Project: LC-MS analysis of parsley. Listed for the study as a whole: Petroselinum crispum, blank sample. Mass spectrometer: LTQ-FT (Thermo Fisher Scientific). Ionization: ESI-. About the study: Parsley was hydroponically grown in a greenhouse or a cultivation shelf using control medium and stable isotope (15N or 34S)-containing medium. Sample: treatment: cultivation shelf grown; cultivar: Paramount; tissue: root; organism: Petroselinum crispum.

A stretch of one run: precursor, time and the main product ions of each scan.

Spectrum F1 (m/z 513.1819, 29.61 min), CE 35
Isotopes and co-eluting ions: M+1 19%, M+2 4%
189.1012	21
231.1592	4
261.0676	6
291.1172	33
351.2600	100
373.1285	46

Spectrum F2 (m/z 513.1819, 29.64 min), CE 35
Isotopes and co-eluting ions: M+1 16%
189.0139	20
261.0457	5
291.1795	25
351.1324	100
373.0683	33

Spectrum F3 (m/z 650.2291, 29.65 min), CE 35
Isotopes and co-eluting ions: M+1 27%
218.0708	15
431.2574	100

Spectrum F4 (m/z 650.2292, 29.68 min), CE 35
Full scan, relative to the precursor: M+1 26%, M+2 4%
218.1856	18
431.2286	100

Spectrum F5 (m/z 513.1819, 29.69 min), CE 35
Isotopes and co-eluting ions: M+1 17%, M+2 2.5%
189.0349	25
261.1023	8
291.1915	25
351.1062	100
373.0898	39

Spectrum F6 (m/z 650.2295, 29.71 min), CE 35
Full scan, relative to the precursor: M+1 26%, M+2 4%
218.0961	16
431.1949	100

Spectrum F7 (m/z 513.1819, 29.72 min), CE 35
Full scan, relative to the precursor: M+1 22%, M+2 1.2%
189.1029	21
261.2061	7
291.1893	30
341.1743	5
351.1501	100
373.1168	46

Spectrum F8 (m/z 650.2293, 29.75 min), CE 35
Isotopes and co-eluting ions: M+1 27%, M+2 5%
218.1693	15
431.1940	100

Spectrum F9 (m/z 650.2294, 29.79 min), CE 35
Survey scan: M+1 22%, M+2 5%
218.1633	15
431.1884	100

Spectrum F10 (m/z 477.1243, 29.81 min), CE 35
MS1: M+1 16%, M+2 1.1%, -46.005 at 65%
218.2544	5
312.9886	4
343.1763	5
417.2552	4
431.2473	100
433.3188	23
459.2639	4

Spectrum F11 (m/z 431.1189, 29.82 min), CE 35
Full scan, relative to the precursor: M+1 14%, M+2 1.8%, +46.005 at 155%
136.9710	100
178.9250	10
281.2957	5
293.1479	6
299.1215	24
311.1329	6

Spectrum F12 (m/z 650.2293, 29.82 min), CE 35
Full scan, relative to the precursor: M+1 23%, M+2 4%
218.0727	15
431.2122	100

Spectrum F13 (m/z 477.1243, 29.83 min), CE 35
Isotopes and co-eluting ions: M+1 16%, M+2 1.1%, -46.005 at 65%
218.9288	11
258.9339	45
306.0750	16
329.9244	10
340.9627	9
344.0544	24
352.2681	13
382.1018	33
394.1967	43
403.4518	9
412.2181	26
432.2258	100
433.7328	11
460.0083	87

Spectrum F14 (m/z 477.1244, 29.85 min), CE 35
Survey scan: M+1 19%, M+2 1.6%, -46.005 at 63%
218.1336	21
220.2005	5
242.1196	4
281.0453	4
431.1420	100
432.2470	6
433.3772	16
437.1005	4
459.2407	10

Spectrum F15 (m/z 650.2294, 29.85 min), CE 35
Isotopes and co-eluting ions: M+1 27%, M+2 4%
218.1589	17
431.1916	100

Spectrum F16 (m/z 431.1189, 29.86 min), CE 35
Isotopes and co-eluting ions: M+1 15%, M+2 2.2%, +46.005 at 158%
136.9226	100
179.0744	10
191.0900	5
293.1512	4
299.1257	22
387.1716	4

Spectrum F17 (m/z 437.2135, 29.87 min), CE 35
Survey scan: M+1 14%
218.0812	100

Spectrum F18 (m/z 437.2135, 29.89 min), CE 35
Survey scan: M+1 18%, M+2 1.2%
218.0483	100

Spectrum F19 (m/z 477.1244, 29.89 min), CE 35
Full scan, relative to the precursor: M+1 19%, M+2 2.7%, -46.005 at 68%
183.1114	25
218.0493	65
219.1428	51
298.1443	24
346.1320	25
372.0868	28
389.3158	62
395.9444	30
405.2871	40
431.1380	100
432.4383	34
433.3688	34
458.1353	36
459.1052	50

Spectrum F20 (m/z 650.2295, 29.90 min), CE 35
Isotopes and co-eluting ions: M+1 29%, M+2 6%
218.1852	16
431.1764	100

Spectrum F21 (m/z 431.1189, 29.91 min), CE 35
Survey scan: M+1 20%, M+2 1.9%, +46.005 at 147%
136.9159	100
179.0734	11
293.1962	7
299.1548	18
311.0895	4
386.9750	5

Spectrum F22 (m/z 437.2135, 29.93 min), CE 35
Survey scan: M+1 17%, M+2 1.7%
218.1192	100

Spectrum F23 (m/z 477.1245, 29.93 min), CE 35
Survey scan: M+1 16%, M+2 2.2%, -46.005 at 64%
211.1226	15
243.2285	20
293.2319	20
306.1398	35
315.1153	14
329.1800	12
389.4265	19
415.6578	14
431.2241	100
433.1944	66
441.2863	20
449.2038	16
458.3505	16
459.2083	26

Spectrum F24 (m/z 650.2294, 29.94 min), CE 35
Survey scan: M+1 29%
218.1545	14
431.2469	100

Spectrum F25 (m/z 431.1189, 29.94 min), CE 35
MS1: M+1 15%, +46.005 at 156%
137.0198	100
178.9498	8
281.1317	4
293.1709	7
299.1473	21
311.1252	5

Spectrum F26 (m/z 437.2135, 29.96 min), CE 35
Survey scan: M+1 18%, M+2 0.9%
218.0761	100

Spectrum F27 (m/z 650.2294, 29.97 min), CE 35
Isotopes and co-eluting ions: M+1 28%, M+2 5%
218.0454	15
431.1801	100

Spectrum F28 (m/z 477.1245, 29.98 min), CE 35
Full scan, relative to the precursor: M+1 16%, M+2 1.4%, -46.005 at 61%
218.1039	24
218.8131	22
293.2258	22
306.2007	14
331.0017	9
340.9949	10
342.3659	7
399.4238	9
405.2176	8
413.2725	10
431.1605	100
433.0756	37
458.1262	12
459.0703	16

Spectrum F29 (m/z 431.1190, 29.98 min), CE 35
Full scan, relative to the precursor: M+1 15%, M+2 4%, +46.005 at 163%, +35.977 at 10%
136.9301	100
178.9866	10
191.0848	4
281.1636	5
293.0633	9
299.0852	21
310.9971	6

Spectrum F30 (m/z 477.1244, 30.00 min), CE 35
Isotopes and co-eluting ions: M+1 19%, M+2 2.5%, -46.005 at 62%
218.0360	11
219.1119	7
241.8145	4
306.1850	7
346.3526	5
348.0901	6
385.0057	6
397.0983	4
413.3186	15
417.0542	8
431.2017	100
433.0984	27
457.7858	4
458.8428	8

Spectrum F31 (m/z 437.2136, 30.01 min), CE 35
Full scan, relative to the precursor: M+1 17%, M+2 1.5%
218.1577	100

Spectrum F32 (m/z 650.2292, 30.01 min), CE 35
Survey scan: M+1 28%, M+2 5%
218.0590	14
431.1738	100

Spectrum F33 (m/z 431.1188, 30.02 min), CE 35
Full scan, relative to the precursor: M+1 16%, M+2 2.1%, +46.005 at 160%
136.9257	100
178.9998	9
191.0369	5
293.1612	5
299.1226	22
311.0841	7

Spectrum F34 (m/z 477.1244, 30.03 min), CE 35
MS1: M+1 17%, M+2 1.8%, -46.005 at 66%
148.9419	4
243.1922	5
292.7602	5
385.3710	4
390.0116	7
413.2449	11
417.0700	7
431.1681	100
433.1099	30
441.1420	6
458.2154	6
459.2149	6
460.2444	6

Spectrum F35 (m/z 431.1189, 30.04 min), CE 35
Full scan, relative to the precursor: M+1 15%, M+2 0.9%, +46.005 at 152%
136.8946	100
179.0431	11
293.2119	4
299.0537	18
311.1383	5

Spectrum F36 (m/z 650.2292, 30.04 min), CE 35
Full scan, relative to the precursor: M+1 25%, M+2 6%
218.1674	16
431.1850	100

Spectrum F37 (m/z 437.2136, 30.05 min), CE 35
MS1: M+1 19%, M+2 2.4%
218.1486	100

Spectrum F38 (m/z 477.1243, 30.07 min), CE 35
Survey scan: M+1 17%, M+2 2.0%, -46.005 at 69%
253.1385	5
306.1329	6
413.1286	7
431.2914	100
433.3698	13
458.6711	4

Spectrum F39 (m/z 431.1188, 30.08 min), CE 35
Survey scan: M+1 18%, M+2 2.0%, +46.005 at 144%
136.9453	100
178.9133	9
191.0975	4
293.3062	4
299.1667	24
311.0741	7

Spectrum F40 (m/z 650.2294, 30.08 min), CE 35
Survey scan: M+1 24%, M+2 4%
218.0650	15
431.2573	100

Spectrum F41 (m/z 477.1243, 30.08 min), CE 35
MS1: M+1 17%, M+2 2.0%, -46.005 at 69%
259.0326	9
306.2628	13
347.1647	6
359.0275	7
382.2371	9
394.0704	17
414.1358	6
415.4812	10
432.2671	100
434.2629	20
441.2854	6
444.2629	6
459.0637	15
460.1256	54

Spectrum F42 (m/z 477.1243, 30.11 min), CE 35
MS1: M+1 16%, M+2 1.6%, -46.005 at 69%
255.3228	7
293.1619	5
308.3718	4
431.2294	100
433.1599	19
459.2308	12

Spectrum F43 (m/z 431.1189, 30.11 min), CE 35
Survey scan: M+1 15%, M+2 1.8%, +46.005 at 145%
136.9410	100
179.0262	10
191.0737	5
293.2362	7
299.2392	19
311.0750	6
337.2336	5
387.2447	5

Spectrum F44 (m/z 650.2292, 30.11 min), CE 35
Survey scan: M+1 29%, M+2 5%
218.0714	16
431.1961	100

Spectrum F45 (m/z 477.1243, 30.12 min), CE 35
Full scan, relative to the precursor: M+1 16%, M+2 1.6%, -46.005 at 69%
149.1619	6
293.2358	8
350.0152	8
380.4037	5
387.9720	10
391.0429	7
394.1747	16
412.3109	8
431.2967	11
432.1927	100
434.0087	33
441.8989	6
458.0712	5
460.1649	38

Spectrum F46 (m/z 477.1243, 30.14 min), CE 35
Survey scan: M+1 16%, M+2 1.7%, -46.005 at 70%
293.0851	6
307.3126	4
357.0226	5
413.2325	5
431.1793	100
432.7518	17
457.2896	7
458.3087	16
459.3198	17

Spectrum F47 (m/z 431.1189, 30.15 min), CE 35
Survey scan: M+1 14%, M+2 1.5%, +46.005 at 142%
136.9860	100
178.9552	9
277.1019	6
293.1923	5
299.1357	19
311.0370	5
337.1408	6

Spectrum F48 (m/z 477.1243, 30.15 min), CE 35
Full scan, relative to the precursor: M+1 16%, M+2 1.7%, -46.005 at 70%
272.1909	16
306.0828	11
314.8113	12
348.0648	19
368.2031	31
394.1842	18
416.1515	17
432.3440	100
433.3310	11
434.2527	17
442.2654	12
443.3503	11
459.8861	50
460.7500	14

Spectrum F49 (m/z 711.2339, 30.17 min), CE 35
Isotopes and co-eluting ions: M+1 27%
279.1993	100
431.1552	51

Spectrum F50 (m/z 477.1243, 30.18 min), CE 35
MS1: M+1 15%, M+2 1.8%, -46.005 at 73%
299.8761	5
417.3457	4
431.2616	100
432.4423	4
433.1715	18
458.2661	10

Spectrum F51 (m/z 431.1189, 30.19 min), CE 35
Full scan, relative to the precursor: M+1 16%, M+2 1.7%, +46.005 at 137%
136.9876	100
178.9393	7
191.0638	5
277.0467	8
293.2104	5
299.1635	27
311.1080	5
319.1716	4
337.0581	12
387.0931	4
413.2397	5

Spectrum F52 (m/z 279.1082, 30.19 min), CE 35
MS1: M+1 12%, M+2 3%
88.9865	5
100.9334	8
112.9805	6
116.9273	100
118.9145	6
159.0145	6

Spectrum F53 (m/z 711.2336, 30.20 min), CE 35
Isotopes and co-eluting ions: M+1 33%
279.1032	100
431.1573	30

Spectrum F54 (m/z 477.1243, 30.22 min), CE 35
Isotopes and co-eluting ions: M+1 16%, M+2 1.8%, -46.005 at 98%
306.0577	5
416.0670	9
431.1656	100
432.2942	14
433.1024	7
440.2397	5
457.1681	18
458.2187	21
459.2657	17

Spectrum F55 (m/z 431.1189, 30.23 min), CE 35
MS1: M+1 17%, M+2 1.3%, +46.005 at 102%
137.0010	100
175.1027	5
179.0335	11
216.9352	8
277.1225	17
293.0787	7
299.1137	22
319.2184	11
337.2083	34
387.2394	6

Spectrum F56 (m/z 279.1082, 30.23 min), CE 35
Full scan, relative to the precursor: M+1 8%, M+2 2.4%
100.9564	9
112.9625	5
116.9491	100
159.0101	5

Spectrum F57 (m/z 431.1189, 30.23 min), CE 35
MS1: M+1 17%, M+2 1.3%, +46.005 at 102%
137.0186	9
138.0371	5
149.9719	7
166.9519	5
168.0097	31
168.9214	8
179.0626	5
239.0630	11
257.1068	21
283.1397	9
301.1828	100
338.1473	5
389.2019	4
415.1556	66

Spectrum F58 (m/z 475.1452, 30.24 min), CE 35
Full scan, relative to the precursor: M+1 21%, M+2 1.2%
157.0004	11
172.9691	10
174.9325	17
215.1210	14
299.2143	10
369.2461	7
395.1372	6
413.1783	9
415.2440	49
429.1229	8
430.2718	6
431.2589	7
439.2699	14
457.1475	100

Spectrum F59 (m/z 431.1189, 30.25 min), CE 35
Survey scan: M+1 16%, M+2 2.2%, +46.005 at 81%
137.0123	100
157.0106	12
160.9895	6
179.0089	7
217.0383	16
277.1211	19
281.1971	5
293.0861	7
299.1956	22
319.0983	9
337.2308	44
371.1696	6
387.1226	13
413.3057	10

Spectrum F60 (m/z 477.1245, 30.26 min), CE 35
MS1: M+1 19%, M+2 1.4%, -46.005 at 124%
156.9807	13
358.2461	7
396.2968	9
415.3372	10
416.1572	17
417.3010	11
430.4490	6
431.1751	100
432.4804	18
433.2132	12
440.2772	9
457.0620	13
458.1511	58
459.1718	32

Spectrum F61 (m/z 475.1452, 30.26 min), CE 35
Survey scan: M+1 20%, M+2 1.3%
156.9634	12
173.0374	14
175.0368	11
299.1873	10
339.1051	6
341.2040	4
357.1235	7
369.1692	9
395.2083	13
413.2142	17
415.2291	36
429.2052	6
439.2182	6
457.1457	100

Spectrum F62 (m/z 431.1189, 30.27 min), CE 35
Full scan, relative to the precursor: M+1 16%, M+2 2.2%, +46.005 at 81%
149.9861	8
166.9474	5
167.9505	26
168.9355	6
179.0001	5
239.0710	11
257.0588	17
282.9996	10
301.0678	100
389.1931	9
415.2526	61

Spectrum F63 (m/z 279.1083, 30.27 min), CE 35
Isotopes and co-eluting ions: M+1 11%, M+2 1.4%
88.9446	5
100.9051	8
112.9784	8
116.9397	100
158.9995	8

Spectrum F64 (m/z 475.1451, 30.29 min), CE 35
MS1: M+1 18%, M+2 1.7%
156.9480	4
172.9911	13
174.9767	27
215.0972	4
299.0713	18
339.1759	8
369.2048	5
395.1158	6
413.2636	7
415.3437	39
429.0077	5
439.2641	11
456.6719	6
457.3497	100

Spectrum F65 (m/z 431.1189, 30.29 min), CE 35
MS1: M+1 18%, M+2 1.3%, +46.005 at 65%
137.0322	100
156.9334	11
160.9059	11
217.0771	28
259.0740	18
277.1184	43
293.1470	14
299.1050	22
311.1770	7
319.1159	21
337.0941	77
369.2210	10
387.2097	9
413.1667	21

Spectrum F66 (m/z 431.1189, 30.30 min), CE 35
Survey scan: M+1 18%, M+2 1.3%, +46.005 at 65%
150.0152	9
168.0468	26
168.9624	5
179.0193	5
223.0242	4
239.1388	11
257.1677	23
283.0569	7
301.0992	100
389.2629	9
415.2209	63

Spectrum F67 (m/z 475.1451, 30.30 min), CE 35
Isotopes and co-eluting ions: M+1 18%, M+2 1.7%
176.0294	6
293.0822	6
300.1828	8
414.2588	5
415.3526	8
416.3243	17
417.3481	7
431.1115	100
432.5273	12
433.4161	7
440.3602	9
457.1414	15
458.2031	93
459.2585	22

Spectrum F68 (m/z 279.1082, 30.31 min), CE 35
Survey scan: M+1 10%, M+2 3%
88.8908	6
100.9155	6
113.0000	7
116.9168	100
119.0282	5
158.9747	5

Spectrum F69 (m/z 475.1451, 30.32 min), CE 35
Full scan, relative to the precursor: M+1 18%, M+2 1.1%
156.9542	7
172.9988	10
175.0007	17
215.0983	6
299.2343	17
369.2766	5
395.1944	17
413.1819	10
415.1769	32
439.3889	5
457.2969	100
458.2663	5

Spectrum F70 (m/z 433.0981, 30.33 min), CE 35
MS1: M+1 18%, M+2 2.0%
124.8975	6
149.9200	8
166.9322	7
167.9201	29
169.0690	9
223.1554	4
239.1524	9
257.0543	24
283.1194	12
301.1787	100
343.2228	5
389.1671	6
415.2086	68

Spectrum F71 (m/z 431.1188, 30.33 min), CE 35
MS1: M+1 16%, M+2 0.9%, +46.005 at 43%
136.8911	92
157.0466	17
175.0024	11
179.0042	12
217.0630	25
259.0750	9
277.0994	46
293.2717	13
299.0615	19
311.0435	10
319.2492	23
337.1479	100
387.3227	10
413.2744	19

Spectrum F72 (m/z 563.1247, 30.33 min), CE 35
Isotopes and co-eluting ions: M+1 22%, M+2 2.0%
355.1105	18
517.1870	5
519.2267	100

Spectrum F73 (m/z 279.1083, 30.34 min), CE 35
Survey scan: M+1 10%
100.9752	9
113.0238	6
117.0185	100
118.9203	5

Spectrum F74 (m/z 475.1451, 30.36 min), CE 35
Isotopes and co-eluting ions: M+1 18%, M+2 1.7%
156.9772	11
173.0308	27
174.9983	25
215.0650	6
299.1732	23
339.1783	13
357.1555	5
369.1808	9
395.1943	9
412.7209	5
415.3275	54
429.1378	9
439.1466	14
457.1832	100

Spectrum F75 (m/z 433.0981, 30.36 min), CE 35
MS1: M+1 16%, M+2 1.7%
150.0259	9
166.9839	7
168.0280	25
169.0801	4
179.0931	5
239.1348	9
257.0477	24
283.1689	8
301.0584	100
389.2685	5
415.1464	59

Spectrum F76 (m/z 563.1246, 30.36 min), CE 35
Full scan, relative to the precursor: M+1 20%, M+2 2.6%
355.0970	20
519.2786	100

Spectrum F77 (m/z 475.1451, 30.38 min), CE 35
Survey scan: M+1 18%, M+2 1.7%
156.9594	13
173.0530	15
174.8984	20
215.0473	7
299.2221	18
339.1735	6
369.2463	6
395.2898	7
413.3105	12
415.1988	32
416.2112	8
439.2971	15
457.2262	100
458.3608	19

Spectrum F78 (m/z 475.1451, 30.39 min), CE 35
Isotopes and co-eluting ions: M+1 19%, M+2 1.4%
156.9712	9
173.1174	12
175.0304	8
215.1228	10
299.2028	27
339.2228	7
357.3088	6
369.3178	5
395.2263	12
413.3539	4
415.2227	46
429.0724	9
439.2743	15
457.2724	100

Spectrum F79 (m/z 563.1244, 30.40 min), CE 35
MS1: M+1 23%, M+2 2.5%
355.2339	21
516.8874	6
519.2913	100

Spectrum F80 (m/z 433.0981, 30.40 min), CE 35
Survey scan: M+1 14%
150.0125	9
166.9822	6
167.9333	33
168.9778	7
178.9824	5
223.0861	5
239.0808	9
257.1547	21
283.1400	12
301.0754	100
389.1666	8
415.2152	71

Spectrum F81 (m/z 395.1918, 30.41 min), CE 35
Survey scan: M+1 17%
233.0233	6
335.2667	5
349.1648	100

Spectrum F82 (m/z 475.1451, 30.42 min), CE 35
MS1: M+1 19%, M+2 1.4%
157.0228	12
173.0283	12
174.9457	18
299.2077	18
339.1797	5
357.2813	6
369.1751	6
395.3195	8
413.2375	14
415.1909	35
416.3578	8
439.2974	14
457.2382	100
458.1578	27

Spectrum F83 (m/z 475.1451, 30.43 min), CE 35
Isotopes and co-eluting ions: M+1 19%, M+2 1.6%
156.9759	13
173.0202	9
175.0569	24
215.0247	9
299.2362	16
339.2653	7
357.2708	8
369.2361	13
395.2103	8
413.3408	17
415.3456	53
429.1035	32
439.2891	18
457.2404	100

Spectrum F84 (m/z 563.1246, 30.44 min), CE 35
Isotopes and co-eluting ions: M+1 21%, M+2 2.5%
355.1894	21
517.0040	7
519.2961	100

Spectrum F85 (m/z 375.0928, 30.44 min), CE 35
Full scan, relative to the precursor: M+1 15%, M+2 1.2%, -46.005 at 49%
329.1082	100
357.1943	4

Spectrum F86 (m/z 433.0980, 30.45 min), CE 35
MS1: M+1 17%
149.9846	8
166.9943	5
167.9618	24
169.0645	6
179.0646	6
239.0879	11
257.0737	24
283.1423	9
301.1474	100
389.2339	8
415.2223	58

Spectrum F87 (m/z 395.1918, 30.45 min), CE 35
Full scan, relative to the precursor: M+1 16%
233.0070	6
335.1826	5
349.2878	100
359.2394	4
375.2564	5
377.2496	4

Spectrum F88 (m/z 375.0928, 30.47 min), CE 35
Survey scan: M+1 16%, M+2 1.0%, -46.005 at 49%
329.0947	100

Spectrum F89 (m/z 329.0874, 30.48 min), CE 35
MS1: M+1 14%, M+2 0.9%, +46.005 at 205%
166.9734	100

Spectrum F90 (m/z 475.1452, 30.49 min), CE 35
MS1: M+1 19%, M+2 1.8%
156.9162	14
173.0901	18
175.0449	22
299.1102	24
341.0803	9
395.2543	13
411.3805	8
413.2134	14
415.2016	47
429.0626	100
430.0457	16
431.0594	27
439.2277	15
457.2034	88

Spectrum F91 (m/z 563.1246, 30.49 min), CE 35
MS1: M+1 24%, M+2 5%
355.1735	9
519.2844	100
